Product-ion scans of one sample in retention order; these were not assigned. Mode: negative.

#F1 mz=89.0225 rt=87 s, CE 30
pic 60.991 / 34
pic 71.012 / 29
pic 87.007 / 25
pic 89.023 / 1000

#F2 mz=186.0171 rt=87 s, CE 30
pic 61.987 / 27
pic 75.007 / 29
pic 78.957 / 956
pic 88.986 / 48
pic 89.023 / 80
pic 96.968 / 379
pic 99.924 / 133
pic 125.095 / 684
pic 133.014 / 136
pic 139.871 / 58
pic 142.963 / 85
pic 145.097 / 28
pic 150.040 / 1000
pic 157.882 / 24

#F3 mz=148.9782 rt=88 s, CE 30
pic 89.023 / 89
pic 107.034 / 69
pic 108.018 / 103
pic 126.029 / 139
pic 133.014 / 1000

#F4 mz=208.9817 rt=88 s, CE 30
pic 78.957 / 249
pic 88.986 / 42
pic 89.023 / 591
pic 92.926 / 31
pic 96.959 / 131
pic 96.968 / 1000
pic 118.898 / 116
pic 118.950 / 27
pic 127.868 / 59
pic 129.865 / 23
pic 150.040 / 84
pic 151.045 / 22
pic 159.858 / 34
pic 164.834 / 25
pic 165.842 / 27
pic 190.971 / 31
pic 208.982 / 61

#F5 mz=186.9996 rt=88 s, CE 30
pic 59.012 / 23
pic 61.987 / 203
pic 75.007 / 77
pic 78.957 / 897
pic 87.924 / 70
pic 88.986 / 53
pic 89.022 / 76
pic 96.968 / 251
pic 97.064 / 21
pic 99.924 / 54
pic 115.019 / 38
pic 115.919 / 21
pic 116.070 / 71
pic 123.945 / 21
pic 125.095 / 842
pic 125.872 / 42
pic 126.099 / 51
pic 141.866 / 1000
pic 142.962 / 101
pic 143.961 / 42
pic 150.040 / 230
pic 151.044 / 57
pic 159.877 / 563
pic 169.086 / 37

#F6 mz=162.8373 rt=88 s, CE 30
pic 89.023 / 21
pic 162.837 / 1000

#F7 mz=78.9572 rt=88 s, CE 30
pic 63.961 / 13
pic 78.957 / 1000

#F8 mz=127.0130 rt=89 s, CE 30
pic 50.981 / 25
pic 71.031 / 32
pic 82.028 / 184
pic 83.012 / 29
pic 83.048 / 39
pic 84.044 / 48
pic 127.013 / 1000

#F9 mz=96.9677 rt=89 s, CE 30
pic 78.957 / 1000
pic 96.968 / 187

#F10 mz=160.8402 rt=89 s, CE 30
pic 59.012 / 11
pic 73.028 / 8
pic 85.027 / 8
pic 143.863 / 6
pic 160.840 / 1000

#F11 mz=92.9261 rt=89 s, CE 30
pic 66.033 / 10
pic 69.184 / 18
pic 92.926 / 1000

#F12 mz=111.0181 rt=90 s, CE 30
pic 78.957 / 7
pic 104.053 / 6
pic 111.018 / 1000

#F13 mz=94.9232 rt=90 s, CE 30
pic 51.034 / 8
pic 67.028 / 229
pic 68.012 / 13
pic 79.955 / 144
pic 94.923 / 1000

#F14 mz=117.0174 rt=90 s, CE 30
pic 59.012 / 49
pic 72.007 / 114
pic 73.028 / 1000
pic 74.023 / 191
pic 74.031 / 28
pic 99.007 / 97
pic 99.924 / 159
pic 117.017 / 269

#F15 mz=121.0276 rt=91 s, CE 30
pic 61.987 / 93
pic 66.033 / 12
pic 93.033 / 5
pic 94.028 / 212
pic 108.020 / 11
pic 121.028 / 1000

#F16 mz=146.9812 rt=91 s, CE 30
pic 61.987 / 75
pic 89.023 / 1000
pic 90.026 / 42
pic 107.034 / 28
pic 146.981 / 49

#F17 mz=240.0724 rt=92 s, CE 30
pic 61.986 / 54
pic 78.957 / 1000
pic 89.023 / 655
pic 96.968 / 293
pic 103.918 / 70
pic 111.018 / 21
pic 112.984 / 51
pic 119.945 / 30
pic 122.893 / 85
pic 126.889 / 24
pic 128.033 / 23
pic 132.030 / 22
pic 133.014 / 53
pic 146.867 / 67
pic 150.040 / 341
pic 150.923 / 234
pic 152.903 / 77
pic 160.952 / 27
pic 172.022 / 29
pic 180.918 / 25
pic 182.916 / 54
pic 183.885 / 249
pic 189.946 / 50
pic 195.922 / 462
pic 196.892 / 46
pic 196.930 / 23
pic 221.926 / 138

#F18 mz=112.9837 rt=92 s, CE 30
pic 68.994 / 1000
pic 112.984 / 45

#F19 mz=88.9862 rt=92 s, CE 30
pic 60.991 / 425
pic 71.012 / 1000
pic 87.007 / 680

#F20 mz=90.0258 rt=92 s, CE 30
pic 72.015 / 11
pic 88.010 / 29
pic 90.026 / 1000

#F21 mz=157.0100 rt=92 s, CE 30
pic 89.023 / 1000
pic 90.026 / 30
pic 96.968 / 78
pic 125.871 / 39

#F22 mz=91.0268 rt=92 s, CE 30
pic 62.995 / 8
pic 65.013 / 12
pic 73.016 / 18
pic 89.011 / 10
pic 91.027 / 1000

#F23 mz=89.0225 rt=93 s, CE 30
pic 60.991 / 26
pic 71.012 / 32
pic 87.007 / 21
pic 89.023 / 1000

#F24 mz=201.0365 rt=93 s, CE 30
pic 89.023 / 1000
pic 90.026 / 25
pic 110.968 / 21
pic 164.834 / 66
pic 166.831 / 20
pic 201.037 / 43

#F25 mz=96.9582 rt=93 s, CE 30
pic 78.957 / 1000
pic 96.958 / 199

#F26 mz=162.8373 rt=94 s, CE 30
pic 76.968 / 6
pic 89.023 / 18
pic 100.038 / 7
pic 162.837 / 1000

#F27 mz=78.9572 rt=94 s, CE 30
pic 63.961 / 21
pic 78.957 / 1000

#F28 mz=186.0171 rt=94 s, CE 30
pic 78.957 / 331
pic 89.022 / 37
pic 96.968 / 197
pic 99.924 / 111
pic 115.019 / 83
pic 125.095 / 326
pic 133.014 / 126
pic 139.871 / 47
pic 142.961 / 71
pic 145.097 / 42
pic 150.040 / 1000
pic 173.961 / 23

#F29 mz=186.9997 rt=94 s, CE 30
pic 61.987 / 156
pic 69.099 / 31
pic 75.007 / 31
pic 78.957 / 390
pic 87.923 / 93
pic 89.022 / 36
pic 96.968 / 234
pic 99.924 / 43
pic 103.918 / 34
pic 115.019 / 165
pic 115.919 / 29
pic 116.070 / 56
pic 123.945 / 48
pic 125.095 / 567
pic 126.099 / 34
pic 133.014 / 36
pic 141.866 / 1000
pic 142.962 / 124
pic 143.960 / 48
pic 145.096 / 39
pic 150.040 / 340
pic 151.043 / 43
pic 159.877 / 510

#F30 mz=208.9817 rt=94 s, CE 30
pic 78.957 / 229
pic 88.986 / 28
pic 89.023 / 559
pic 96.959 / 167
pic 96.968 / 1000
pic 118.898 / 122
pic 127.868 / 33
pic 133.014 / 31
pic 150.022 / 35
pic 150.040 / 237
pic 151.045 / 49
pic 180.958 / 23
pic 190.971 / 34
pic 208.982 / 56

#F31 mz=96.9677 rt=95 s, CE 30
pic 78.957 / 1000
pic 96.968 / 194

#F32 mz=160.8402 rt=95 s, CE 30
pic 59.012 / 8
pic 73.028 / 6
pic 85.028 / 8
pic 131.033 / 7
pic 143.863 / 9
pic 160.840 / 1000

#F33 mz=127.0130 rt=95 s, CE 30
pic 63.928 / 22
pic 82.028 / 147
pic 83.048 / 46
pic 84.007 / 30
pic 84.044 / 60
pic 86.023 / 30
pic 127.013 / 1000

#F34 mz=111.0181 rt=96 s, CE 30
pic 68.170 / 37
pic 78.957 / 7
pic 96.834 / 10
pic 111.018 / 1000

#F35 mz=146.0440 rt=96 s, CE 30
pic 61.987 / 183
pic 74.023 / 82
pic 84.044 / 32
pic 89.023 / 1000
pic 102.033 / 23
pic 102.054 / 39
pic 116.033 / 34
pic 128.034 / 23
pic 129.017 / 21
pic 146.044 / 33

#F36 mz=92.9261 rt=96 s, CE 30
pic 57.013 / 11
pic 66.033 / 13
pic 92.926 / 1000

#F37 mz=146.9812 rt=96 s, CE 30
pic 61.987 / 193
pic 69.045 / 26
pic 89.023 / 1000
pic 90.026 / 31
pic 107.034 / 58
pic 146.981 / 46

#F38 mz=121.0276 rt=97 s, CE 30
pic 61.987 / 95
pic 66.008 / 14
pic 66.033 / 11
pic 93.033 / 10
pic 94.028 / 215
pic 108.020 / 6
pic 121.028 / 1000

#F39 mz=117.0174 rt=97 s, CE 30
pic 59.012 / 38
pic 72.007 / 86
pic 73.028 / 1000
pic 74.023 / 160
pic 74.031 / 34
pic 99.007 / 93
pic 99.924 / 181
pic 117.017 / 250

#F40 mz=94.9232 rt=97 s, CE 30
pic 67.028 / 421
pic 68.012 / 19
pic 69.075 / 22
pic 69.079 / 68
pic 79.956 / 207
pic 94.923 / 1000

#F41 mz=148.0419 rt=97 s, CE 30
pic 89.023 / 1000
pic 90.026 / 79
pic 106.027 / 419
pic 107.034 / 108
pic 121.028 / 67
pic 133.037 / 21

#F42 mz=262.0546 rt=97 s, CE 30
pic 78.957 / 22
pic 89.023 / 232
pic 133.014 / 129
pic 150.040 / 1000
pic 151.045 / 31
pic 235.012 / 21
pic 262.055 / 47

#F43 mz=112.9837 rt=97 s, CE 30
pic 68.994 / 1000
pic 112.984 / 52

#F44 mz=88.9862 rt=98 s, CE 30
pic 60.991 / 205
pic 71.012 / 1000
pic 87.007 / 753

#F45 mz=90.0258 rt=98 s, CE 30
pic 60.991 / 5
pic 72.015 / 37
pic 88.010 / 16
pic 90.026 / 1000

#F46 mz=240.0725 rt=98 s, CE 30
pic 78.957 / 351
pic 89.023 / 1000
pic 90.026 / 24
pic 96.968 / 85
pic 122.892 / 69
pic 128.033 / 92
pic 132.030 / 53
pic 133.014 / 87
pic 150.040 / 558
pic 150.924 / 79
pic 183.885 / 108
pic 195.922 / 192
pic 196.931 / 26
pic 221.926 / 140

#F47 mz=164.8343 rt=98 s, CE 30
pic 66.008 / 13
pic 78.957 / 21
pic 89.022 / 22
pic 96.018 / 7
pic 96.968 / 145
pic 121.014 / 31
pic 121.027 / 7
pic 122.022 / 68
pic 123.029 / 47
pic 136.930 / 6
pic 137.081 / 6
pic 138.054 / 5
pic 147.043 / 8
pic 164.834 / 1000

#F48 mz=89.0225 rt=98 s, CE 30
pic 60.991 / 20
pic 71.012 / 27
pic 87.007 / 25
pic 89.023 / 1000

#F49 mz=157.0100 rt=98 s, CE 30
pic 57.033 / 39
pic 89.023 / 1000
pic 90.026 / 26
pic 96.968 / 39
pic 125.871 / 23

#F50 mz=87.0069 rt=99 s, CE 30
pic 55.940 / 16
pic 59.012 / 60
pic 59.983 / 22
pic 75.084 / 14
pic 87.007 / 1000

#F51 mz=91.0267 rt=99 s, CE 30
pic 62.996 / 8
pic 65.013 / 9
pic 71.012 / 8
pic 73.016 / 9
pic 74.995 / 5
pic 89.011 / 10
pic 91.027 / 1000

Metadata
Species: Homo sapiens
Sample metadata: method: negative mode, HSS T3 reversed phase; material: colorectal cancer cells; treatment: nicotinamide 10 mM for 6 h, then pyruvate deprivation; strain: RKO; genotype: SIRT3 knockdown (shSIRT3); time: 72 h pyruvate deprivation
Data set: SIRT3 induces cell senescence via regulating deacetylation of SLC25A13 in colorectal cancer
